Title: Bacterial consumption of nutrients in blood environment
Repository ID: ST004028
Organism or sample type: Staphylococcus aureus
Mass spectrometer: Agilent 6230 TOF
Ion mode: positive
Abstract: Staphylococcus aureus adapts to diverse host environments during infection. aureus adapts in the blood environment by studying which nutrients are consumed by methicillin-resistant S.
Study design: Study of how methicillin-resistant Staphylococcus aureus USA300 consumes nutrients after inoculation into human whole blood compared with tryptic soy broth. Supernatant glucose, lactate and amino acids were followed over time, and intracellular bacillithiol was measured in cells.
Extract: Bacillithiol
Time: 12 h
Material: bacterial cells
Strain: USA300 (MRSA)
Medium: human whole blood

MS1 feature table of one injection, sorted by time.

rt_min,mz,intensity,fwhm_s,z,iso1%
16.77,176.042,9.6e3,23,-,-
16.78,147.005,8.9e3,15,-,-
16.80,115.080,1.3e4,4,-,-
16.82,322.185,1.5e4,62,-,-
16.82,185.598,9.5e3,30,-,-
16.82,394.991,8.2e3,8,-,-
16.83,251.109,1.2e4,4,-,-
16.83,142.069,1.0e4,23,-,-
16.83,299.092,8.9e3,9,-,-
16.83,316.978,8.0e3,46,-,-
16.85,337.054,1.2e4,13,-,-
16.87,195.098,3.4e4,7,-,-
16.87,232.101,1.2e4,10,-,-
16.87,189.062,9.8e3,23,-,-
16.88,175.038,9.4e3,9,-,-
16.90,223.094,1.6e4,17,-,-
16.90,171.076,1.2e4,17,-,-
16.90,327.076,8.8e3,38,-,-
16.90,321.030,8.4e3,20,-,-
16.92,273.080,1.0e4,12,-,-
16.93,307.108,1.6e4,8,-,-
16.93,104.062,8.9e3,25,-,-
16.95,132.102,1.8e4,5,-,-
16.95,302.975,1.0e4,9,-,-
16.95,277.098,9.4e3,36,-,-
16.97,142.073,1.1e4,18,-,-
16.98,352.959,9.0e3,21,-,-
17.00,221.112,2.5e4,17,-,-
17.00,229.055,2.1e4,196,-,-
17.00,278.214,1.8e4,127,-,-
17.00,279.090,1.2e4,8,-,-
17.02,145.006,7.8e3,48,-,-
17.03,219.058,9.4e3,190,-,-
17.07,182.095,1.8e4,43,-,-
17.08,182.099,1.9e4,7,-,-
17.08,191.063,1.1e4,18,-,-
17.08,142.067,1.0e4,17,-,-
17.08,178.120,9.7e3,14,-,-
17.08,276.087,8.5e3,14,-,-
17.10,268.125,8.4e3,30,-,-
17.11,132.081,2.6e4,18,-,-
17.11,309.130,8.1e3,17,-,-
17.15,279.093,1.3e4,125,-,-
17.16,321.026,7.7e3,11,-,-
17.18,200.022,1.9e4,7,-,-
17.18,171.078,1.3e4,10,-,-
17.18,249.095,1.2e4,9,-,-
17.18,276.084,9.4e3,17,-,-
17.20,189.060,1.0e4,87,-,-
17.21,223.099,1.9e4,32,-,-
17.21,307.108,1.6e4,9,-,-
17.21,278.206,1.5e4,7,-,-
17.23,248.081,1.3e4,16,-,-
17.23,270.115,1.3e4,10,-,-
17.23,185.596,9.4e3,35,-,-
17.25,272.096,1.1e4,14,-,-
17.26,112.553,1.6e4,97,-,-
17.26,235.101,1.2e4,17,-,-
17.26,311.152,1.1e4,18,-,-
17.26,142.068,1.1e4,6,-,-
17.28,223.095,1.8e4,7,-,-
17.28,176.042,1.1e4,110,-,-
17.28,178.122,1.0e4,13,-,-
17.28,175.037,9.5e3,43,-,-
17.30,273.081,1.1e4,9,-,-
17.30,172.090,1.0e4,46,-,-
17.31,352.956,9.1e3,9,-,-
17.35,228.098,3.0e4,139,-,-
17.35,251.112,1.5e4,30,-,-
17.35,273.078,1.0e4,8,-,-
17.35,299.089,9.1e3,14,-,-
17.36,182.092,1.7e4,8,-,-
17.36,219.055,8.5e3,18,-,-
17.36,280.170,8.4e3,16,-,-
17.38,248.083,1.4e4,25,-,-
17.38,262.092,1.4e4,20,-,-
17.38,192.063,1.3e4,29,-,-
17.38,178.117,8.7e3,20,-,-
17.40,281.114,9.0e3,15,-,-
17.40,321.028,8.4e3,26,-,-
17.40,189.064,7.8e3,15,-,-
17.41,221.110,2.4e4,22,-,-
17.43,199.127,8.0e3,66,-,-
17.45,173.068,4.3e4,88,1,13
17.45,241.086,3.5e4,20,-,-
17.45,233.072,1.8e4,31,-,-
17.46,200.007,2.1e4,15,-,-
17.46,200.051,1.5e4,15,-,-
17.46,268.124,8.0e3,7,-,-
17.50,270.112,1.3e4,97,-,-
17.51,246.063,2.6e4,155,-,-
17.51,311.150,1.2e4,4,-,-
17.51,327.076,9.2e3,34,-,-
17.53,192.065,1.3e4,8,-,-
17.55,172.031,1.4e4,61,-,-
17.55,150.124,9.6e3,49,-,-
17.55,219.058,9.2e3,8,-,-
17.56,288.110,1.2e4,115,-,-
17.56,236.116,9.3e3,9,-,-
17.58,276.086,9.1e3,23,-,-
